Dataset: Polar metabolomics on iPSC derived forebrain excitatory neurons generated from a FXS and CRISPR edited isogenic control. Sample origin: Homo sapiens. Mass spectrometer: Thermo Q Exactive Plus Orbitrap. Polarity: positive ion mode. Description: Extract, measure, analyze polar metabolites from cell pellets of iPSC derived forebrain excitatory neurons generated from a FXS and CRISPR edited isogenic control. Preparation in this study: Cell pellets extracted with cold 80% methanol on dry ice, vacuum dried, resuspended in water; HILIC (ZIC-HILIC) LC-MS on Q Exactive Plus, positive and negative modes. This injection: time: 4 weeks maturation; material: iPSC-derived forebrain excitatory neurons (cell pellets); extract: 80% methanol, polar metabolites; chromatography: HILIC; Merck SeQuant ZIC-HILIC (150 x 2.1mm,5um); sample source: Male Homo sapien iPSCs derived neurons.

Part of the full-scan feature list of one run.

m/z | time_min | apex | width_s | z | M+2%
176.055 | 8.92 | 5.1e5 | 11 | - | -
88.040 | 8.92 | 5.1e5 | 23 | - | -
134.045 | 8.95 | 9.2e5 | 9 | - | -
88.076 | 8.97 | 2.6e6 | 6 | - | -
106.050 | 8.97 | 9.5e5 | 6 | - | -
222.029 | 8.99 | 5.1e5 | 20 | - | -
144.066 | 8.99 | 4.7e5 | 17 | - | -
262.050 | 9.02 | 2.6e6 | 20 | 1 | 4
162.076 | 9.02 | 7.5e5 | 13 | 1 | -
185.071 | 9.02 | 6.8e5 | 13 | - | -
184.073 | 9.04 | 1.8e8 | 17 | 1 | 1
367.139 | 9.04 | 1.5e7 | 11 | 1 | 2
206.055 | 9.04 | 4.3e6 | 22 | - | -
134.045 | 9.04 | 1.4e6 | 10 | 1 | -
125.000 | 9.04 | 8.3e5 | 14 | - | -
389.121 | 9.06 | 1.3e6 | 16 | 1 | -
427.106 | 9.06 | 1.1e6 | 13 | 1 | -
395.161 | 9.09 | 1.3e6 | 17 | 1 | 5
74.097 | 9.11 | 4.6e6 | 9 | - | -
123.040 | 9.21 | 7.7e5 | 37 | 1 | -
417.143 | 9.21 | 7.2e5 | 12 | 1 | -
130.159 | 9.21 | 6.9e5 | 13 | - | -
74.097 | 9.23 | 5.0e6 | 12 | - | -
86.097 | 9.23 | 3.4e6 | 16 | - | -
88.076 | 9.23 | 2.7e6 | 20 | - | -
489.114 | 9.26 | 5.7e5 | 12 | 1 | -
445.165 | 9.26 | 5.0e5 | 23 | 1 | 10
212.043 | 9.28 | 8.6e5 | 10 | 1 | -
104.107 | 9.33 | 6.9e6 | 7 | - | -
114.066 | 9.33 | 2.0e6 | 12 | 1 | -
90.092 | 9.33 | 6.2e5 | 7 | - | -
111.092 | 9.35 | 5.1e5 | 15 | - | -
123.041 | 9.40 | 8.6e5 | 17 | 1 | 15
104.107 | 9.45 | 8.4e6 | 22 | - | -
74.097 | 9.45 | 5.3e6 | 10 | 1 | -
86.097 | 9.45 | 4.8e6 | 15 | - | -
86.097 | 9.57 | 4.2e6 | 16 | - | -
110.072 | 9.57 | 3.0e6 | 42 | - | -
88.076 | 9.57 | 2.7e6 | 17 | - | -
90.092 | 9.57 | 6.8e5 | 16 | - | -
164.008 | 9.62 | 8.3e5 | 16 | - | -
283.045 | 9.65 | 1.1e6 | 12 | 1 | -
111.092 | 9.65 | 5.7e5 | 13 | - | -
142.026 | 9.67 | 5.6e6 | 15 | 1 | 1
90.092 | 9.67 | 6.7e5 | 9 | - | -
110.072 | 9.72 | 9.7e5 | 29 | - | -
123.055 | 9.72 | 4.7e5 | 39 | - | -
416.860 | 9.86 | 5.7e5 | 20 | - | -
131.118 | 9.89 | 8.9e5 | 52 | - | -
114.092 | 9.89 | 5.8e5 | 17 | - | -
104.107 | 9.91 | 1.2e7 | 7 | - | -
74.097 | 9.91 | 6.2e6 | 10 | - | -
104.107 | 9.98 | 1.8e7 | 7 | - | -
131.118 | 9.98 | 9.6e5 | 7 | - | -
90.092 | 10.01 | 7.8e5 | 130 | - | -
88.076 | 10.03 | 2.8e6 | 10 | - | -
130.159 | 10.03 | 7.4e5 | 41 | - | -
508.003 | 10.13 | 5.5e5 | 20 | 1 | -
104.107 | 10.18 | 2.7e7 | 17 | 1 | -
111.092 | 10.18 | 5.5e5 | 22 | - | -
86.097 | 10.20 | 5.6e5 | 152 | - | -
366.096 | 10.23 | 1.6e6 | 12 | 1 | 5
74.097 | 10.25 | 6.7e6 | 26 | - | -
110.072 | 10.30 | 6.5e5 | 15 | - | -
111.092 | 10.32 | 6.2e5 | 9 | - | -
122.071 | 10.37 | 6.1e5 | 35 | - | -
136.062 | 10.40 | 1.8e6 | 89 | - | -
123.055 | 10.40 | 5.3e5 | 52 | - | -
88.076 | 10.42 | 3.0e6 | 37 | - | -
265.112 | 10.42 | 1.4e6 | 34 | 1 | 6
305.098 | 10.45 | 4.6e6 | 12 | 1 | 2
148.060 | 10.45 | 2.8e6 | 12 | 1 | -
350.155 | 10.45 | 2.0e6 | 12 | 1 | 2
327.080 | 10.45 | 1.4e6 | 12 | 1 | 2
130.050 | 10.45 | 5.4e5 | 12 | 1 | -
123.040 | 10.45 | 4.6e5 | 12 | - | -
74.097 | 10.49 | 7.1e6 | 16 | - | -
104.107 | 10.57 | 7.3e6 | 25 | 1 | -
74.097 | 10.64 | 6.5e6 | 7 | - | -
113.108 | 10.64 | 9.0e5 | 93 | - | -
123.040 | 10.64 | 5.2e5 | 16 | - | -
110.072 | 10.86 | 6.1e5 | 10 | - | -
123.040 | 10.86 | 5.1e5 | 7 | 1 | -
118.086 | 10.88 | 1.1e7 | 343 | - | -
156.077 | 10.88 | 1.5e6 | 22 | - | -
139.123 | 10.88 | 7.7e5 | 144 | - | -
613.159 | 10.96 | 6.7e5 | 12 | 1 | 12
74.097 | 11.01 | 7.5e6 | 9 | - | -
88.076 | 11.01 | 2.9e6 | 7 | - | -
74.097 | 11.10 | 7.9e6 | 18 | - | -
113.108 | 11.25 | 9.7e5 | 15 | - | -
74.097 | 11.30 | 8.6e6 | 16 | - | -
88.076 | 11.30 | 3.1e6 | 6 | - | -
156.077 | 11.35 | 1.2e6 | 71 | - | -
123.040 | 11.35 | 6.0e5 | 29 | - | -
74.097 | 11.42 | 8.9e6 | 12 | - | -
104.107 | 11.42 | 3.5e6 | 45 | - | -
88.076 | 11.45 | 3.3e6 | 20 | - | -
113.108 | 11.45 | 1.1e6 | 26 | - | -
74.097 | 11.69 | 9.0e6 | 12 | - | -
123.040 | 11.81 | 6.2e5 | 32 | - | -
74.097 | 11.83 | 9.9e6 | 19 | - | -
139.123 | 11.83 | 9.5e5 | 70 | - | -
142.948 | 11.83 | 4.9e5 | 93 | - | -
130.159 | 12.00 | 9.7e5 | 125 | - | -
123.041 | 12.00 | 6.3e5 | 9 | 1 | -
113.108 | 12.03 | 1.1e6 | 26 | - | -
74.097 | 12.07 | 9.5e6 | 6 | 1 | -
136.062 | 12.07 | 7.1e5 | 30 | - | -
144.982 | 12.07 | 5.6e5 | 26 | - | -
123.056 | 12.12 | 4.8e5 | 7 | - | -
74.097 | 12.15 | 1.0e7 | 15 | 1 | -
139.123 | 12.20 | 9.8e5 | 7 | - | -
144.982 | 12.22 | 7.2e5 | 13 | - | -
74.097 | 12.39 | 1.0e7 | 6 | - | -
144.982 | 12.39 | 1.0e6 | 10 | - | -
111.092 | 12.41 | 8.1e5 | 131 | - | -
123.040 | 12.44 | 7.0e5 | 28 | 1 | -
88.076 | 12.49 | 3.4e6 | 9 | - | -
136.062 | 12.49 | 7.1e5 | 12 | - | -
171.149 | 12.51 | 2.5e6 | 272 | - | -
113.108 | 12.51 | 1.2e6 | 99 | - | -
90.092 | 12.51 | 7.3e5 | 38 | - | -
146.980 | 12.53 | 6.1e5 | 28 | - | -
74.097 | 12.58 | 1.2e7 | 20 | - | -
114.092 | 12.63 | 5.1e5 | 51 | - | -
144.982 | 12.66 | 1.4e6 | 16 | - | -
90.092 | 12.66 | 6.4e5 | 9 | - | -
130.086 | 12.73 | 2.0e6 | 19 | 1 | -
322.077 | 12.73 | 1.4e6 | 13 | 1 | 3
84.081 | 12.73 | 9.8e5 | 12 | 1 | -
344.059 | 12.73 | 9.1e5 | 13 | 1 | -
147.113 | 12.75 | 2.8e6 | 19 | - | -
246.181 | 12.75 | 6.1e5 | 17 | 1 | -
136.062 | 12.75 | 6.0e5 | 16 | - | -
137.071 | 12.78 | 1.5e6 | 28 | - | -
74.097 | 12.87 | 1.2e7 | 19 | - | -
88.076 | 12.87 | 3.3e6 | 30 | - | -
139.123 | 12.97 | 1.1e6 | 54 | - | -
114.092 | 12.97 | 5.0e5 | 9 | - | -
74.097 | 13.04 | 1.2e7 | 4 | 1 | -
88.076 | 13.04 | 3.3e6 | 25 | - | -
123.056 | 13.14 | 4.9e5 | 13 | - | -
74.097 | 13.16 | 1.2e7 | 6 | - | -
114.092 | 13.24 | 5.2e5 | 13 | - | -
175.119 | 13.26 | 1.5e7 | 23 | 1 | -
74.097 | 13.26 | 1.3e7 | 9 | 1 | -
139.123 | 13.26 | 1.0e6 | 13 | - | -
111.092 | 13.26 | 8.1e5 | 48 | - | -
123.055 | 13.31 | 5.6e5 | 26 | - | -
74.097 | 13.33 | 1.3e7 | 7 | 1 | -
123.040 | 13.33 | 7.4e5 | 23 | - | -
114.092 | 13.38 | 5.3e5 | 20 | - | -
74.097 | 13.48 | 1.3e7 | 6 | - | -
144.982 | 13.48 | 1.9e6 | 86 | - | -
146.980 | 13.48 | 8.5e5 | 105 | - | -
136.062 | 13.48 | 5.7e5 | 9 | - | -
88.076 | 13.55 | 3.2e6 | 10 | - | -
74.097 | 13.60 | 1.3e7 | 16 | 1 | -
136.062 | 13.60 | 5.8e5 | 12 | - | -
112.087 | 13.60 | 5.1e5 | 46 | - | -
139.123 | 13.62 | 1.1e6 | 64 | - | -
88.076 | 13.77 | 3.3e6 | 9 | - | -
139.018 | 13.77 | 4.9e5 | 329 | 1 | -
136.062 | 13.87 | 6.1e5 | 12 | - | -
114.092 | 13.87 | 5.5e5 | 28 | - | -
88.076 | 13.89 | 3.4e6 | 17 | - | -
113.108 | 13.89 | 1.1e6 | 6 | - | -
100.112 | 13.91 | 4.6e5 | 7 | - | -
113.108 | 13.99 | 1.1e6 | 9 | - | -
75.100 | 13.99 | 6.5e5 | 20 | - | -
123.041 | 14.01 | 7.3e5 | 20 | - | -
74.097 | 14.16 | 1.4e7 | 19 | 1 | -
136.062 | 14.18 | 6.0e5 | 20 | - | -
123.055 | 14.20 | 6.0e5 | 33 | - | -
114.092 | 14.23 | 5.2e5 | 20 | - | -
88.076 | 14.37 | 3.6e6 | 22 | - | -
113.108 | 14.40 | 1.1e6 | 20 | - | -
74.097 | 14.47 | 1.4e7 | 13 | - | -
139.123 | 14.47 | 1.0e6 | 17 | - | -
114.092 | 14.47 | 5.4e5 | 15 | - | -
74.097 | 14.59 | 1.3e7 | 7 | 1 | -
123.055 | 14.59 | 6.1e5 | 7 | - | -
104.107 | 14.59 | 5.8e5 | 15 | - | -
74.097 | 14.66 | 1.5e7 | 7 | 1 | -
114.092 | 14.69 | 5.8e5 | 15 | - | -
100.112 | 14.69 | 4.6e5 | 13 | - | -
113.108 | 14.71 | 1.1e6 | 19 | - | -
75.100 | 14.71 | 7.4e5 | 15 | - | -
88.076 | 14.81 | 3.5e6 | 13 | - | -
136.062 | 14.83 | 6.2e5 | 9 | - | -
139.123 | 14.86 | 2.2e6 | 12 | - | -
113.108 | 14.86 | 1.9e6 | 6 | - | -
72.081 | 14.86 | 1.0e6 | 119 | - | -
114.092 | 14.86 | 6.5e5 | 7 | - | -
74.097 | 14.88 | 1.5e7 | 16 | 1 | -
100.112 | 14.88 | 4.6e5 | 17 | - | -
123.055 | 14.93 | 6.4e5 | 23 | - | -
74.097 | 14.98 | 1.6e7 | 19 | 1 | -
75.100 | 14.98 | 7.4e5 | 12 | - | -
136.062 | 14.98 | 5.7e5 | 13 | - | -
118.086 | 15.00 | 8.8e6 | 80 | - | -
123.055 | 15.05 | 6.4e5 | 23 | - | -
88.076 | 15.08 | 3.6e6 | 20 | - | -
104.107 | 15.15 | 4.8e5 | 28 | - | -
75.100 | 15.17 | 7.3e5 | 45 | - | -
114.092 | 15.25 | 5.6e5 | 13 | - | -
136.062 | 15.29 | 5.6e5 | 16 | - | -
123.055 | 15.39 | 6.3e5 | 17 | - | -
136.062 | 15.39 | 5.6e5 | 10 | - | -
74.097 | 15.41 | 1.4e7 | 6 | - | -
123.040 | 15.49 | 7.9e5 | 10 | - | -
123.055 | 15.51 | 6.7e5 | 7 | - | -
74.097 | 15.54 | 1.4e7 | 13 | - | -
74.097 | 15.71 | 1.4e7 | 12 | - | -
88.076 | 15.71 | 3.4e6 | 15 | - | -
113.108 | 15.80 | 9.8e5 | 13 | - | -
123.055 | 15.80 | 7.0e5 | 13 | - | -
114.092 | 15.80 | 5.9e5 | 13 | - | -
75.100 | 15.90 | 6.9e5 | 6 | - | -
74.097 | 15.97 | 1.4e7 | 16 | - | -
136.062 | 15.97 | 5.5e5 | 16 | - | -
113.108 | 16.00 | 9.4e5 | 9 | - | -
131.118 | 16.00 | 5.9e5 | 25 | - | -
100.112 | 16.00 | 4.6e5 | 7 | - | -
130.159 | 16.09 | 1.2e6 | 241 | - | -
74.097 | 16.14 | 1.3e7 | 6 | - | -
113.108 | 16.16 | 9.6e5 | 13 | - | -
74.097 | 16.19 | 1.4e7 | 6 | - | -
72.081 | 16.21 | 9.6e5 | 44 | - | -
136.062 | 16.26 | 5.8e5 | 15 | - | -
75.100 | 16.29 | 6.8e5 | 9 | - | -
88.076 | 16.33 | 3.7e6 | 7 | - | -
88.076 | 16.43 | 3.5e6 | 9 | - | -
